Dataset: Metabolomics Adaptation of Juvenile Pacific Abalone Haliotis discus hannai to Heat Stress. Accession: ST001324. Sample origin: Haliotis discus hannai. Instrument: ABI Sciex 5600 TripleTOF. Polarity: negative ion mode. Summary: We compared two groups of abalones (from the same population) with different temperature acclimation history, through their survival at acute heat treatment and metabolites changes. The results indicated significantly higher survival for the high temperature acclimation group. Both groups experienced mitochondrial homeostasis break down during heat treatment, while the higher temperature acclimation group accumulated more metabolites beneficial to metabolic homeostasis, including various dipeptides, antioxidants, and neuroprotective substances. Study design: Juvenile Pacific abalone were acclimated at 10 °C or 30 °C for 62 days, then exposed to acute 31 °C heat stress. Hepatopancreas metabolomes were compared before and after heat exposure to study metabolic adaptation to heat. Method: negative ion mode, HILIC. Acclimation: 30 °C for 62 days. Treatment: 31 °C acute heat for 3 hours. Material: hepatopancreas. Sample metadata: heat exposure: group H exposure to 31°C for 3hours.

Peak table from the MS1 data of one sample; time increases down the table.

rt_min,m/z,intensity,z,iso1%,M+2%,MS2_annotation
4.26,356.272,1.9e4,1,23,-,
4.26,247.179,1.8e4,-,-,-,
4.28,351.195,6.9e4,1,18,3,
4.28,220.094,3.5e4,1,10,2,
4.28,356.275,2.0e4,1,22,-,
4.31,218.115,3.4e5,1,8,-,C8H16N3O4-
4.32,439.216,2.4e4,1,17,-,
4.34,153.003,1.9e4,-,-,-,
4.35,201.036,2.2e4,1,18,15,
4.37,217.014,5.7e4,1,7,-,
4.39,195.054,1.1e5,1,5,4,
4.40,369.154,1.8e4,1,17,6,
4.41,256.072,7.4e4,1,8,28,
4.41,61.991,3.5e4,-,-,-,
4.41,220.094,2.7e4,-,-,-,
4.42,283.093,6.7e4,1,8,-,
4.46,187.117,3.7e4,1,9,-,
4.46,408.219,2.4e4,1,16,-,
4.46,231.110,1.7e4,1,10,-,
4.46,168.041,1.7e4,1,5,-,
4.53,182.041,7.4e4,1,5,1,
4.53,514.351,3.7e4,1,25,5,
4.53,139.033,2.9e4,1,5,-,
4.58,248.986,5.7e4,-,-,-,
4.59,257.164,2.0e4,-,-,-,
4.68,124.014,6.6e6,1,2,4,
4.68,249.035,9.7e5,-,-,-,
4.68,499.077,6.7e5,1,12,18,
4.68,79.961,5.5e5,-,-,-,
4.68,874.145,3.0e5,1,37,35,
4.68,374.055,2.8e5,1,9,13,
4.68,749.121,2.8e5,1,22,29,
4.68,624.099,2.3e5,1,17,27,
4.68,111.952,1.8e5,-,-,-,
4.68,999.167,1.6e5,1,49,45,
4.68,1124.187,1.3e5,1,50,48,
4.68,251.031,9.8e4,1,7,-,
4.68,936.656,6.2e4,2,60,-,
4.68,1061.676,5.3e4,-,-,-,
4.68,1186.698,3.5e4,1,96,60,
